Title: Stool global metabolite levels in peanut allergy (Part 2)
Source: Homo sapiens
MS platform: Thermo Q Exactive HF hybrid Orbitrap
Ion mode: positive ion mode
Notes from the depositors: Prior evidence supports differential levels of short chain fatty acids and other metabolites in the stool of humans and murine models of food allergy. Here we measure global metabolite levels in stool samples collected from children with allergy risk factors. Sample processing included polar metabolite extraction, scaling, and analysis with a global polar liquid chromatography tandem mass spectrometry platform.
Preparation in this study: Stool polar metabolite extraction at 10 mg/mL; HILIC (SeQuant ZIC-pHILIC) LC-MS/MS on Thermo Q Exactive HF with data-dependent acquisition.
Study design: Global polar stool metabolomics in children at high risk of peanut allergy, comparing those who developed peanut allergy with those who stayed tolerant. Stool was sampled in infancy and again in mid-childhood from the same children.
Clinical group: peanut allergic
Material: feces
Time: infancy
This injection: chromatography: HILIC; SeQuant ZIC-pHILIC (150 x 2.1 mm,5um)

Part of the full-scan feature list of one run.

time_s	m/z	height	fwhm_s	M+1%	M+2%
1327	147.5874	6.3e5	40	-	-
1331	125.0383	2.4e5	62	-	-
1331	213.0988	1.2e5	32	-	-
1338	162.1110	2.4e5	94	-	-
1341	120.9727	4.2e5	237	5	-
1342	141.0512	2.1e5	101	9	-
1343	137.9842	2.6e5	101	-	-
1343	166.0648	2.0e5	333	-	-
1349	145.0844	3.3e5	105	-	-
1356	141.0512	1.8e5	15	-	-
1357	99.0922	5.7e5	42	-	-
1357	138.0916	3.6e5	35	-	-
1361	72.0815	1.9e5	13	-	-
1363	146.9806	2.8e5	242	-	-
1363	202.1916	1.2e5	31	9	-
1369	145.1338	4.1e5	189	-	-
1369	213.0985	1.3e5	28	-	-
1370	212.1397	2.0e5	5	-	-
1382	147.1132	1.4e5	155	-	-
1385	202.1917	1.3e5	31	10	-
1390	138.0916	2.8e5	16	-	-
1390	125.0383	2.7e5	89	-	-
1390	100.1127	1.3e5	96	-	-
1391	163.1332	2.8e5	163	-	-
1391	74.0608	1.5e5	686	-	-
1392	124.0416	1.7e5	25	-	-
1392	213.0988	1.3e5	35	7	-
1399	118.0979	2.1e5	30	-	-
1402	124.0422	1.5e5	4	-	-
1402	202.1917	1.4e5	17	-	-
1402	213.0988	1.2e5	9	-	-
1406	141.0512	2.2e5	47	9	-
1407	138.0917	2.5e5	49	-	-
1408	72.0816	2.1e5	57	-	-
1421	236.1845	1.8e5	151	6	-
1422	171.1494	4.5e5	276	-	-
1427	141.0512	2.2e5	38	-	-
1429	236.1836	1.4e5	42	-	-
1434	137.9842	2.4e5	54	-	-
1439	124.0416	1.7e5	25	-	-
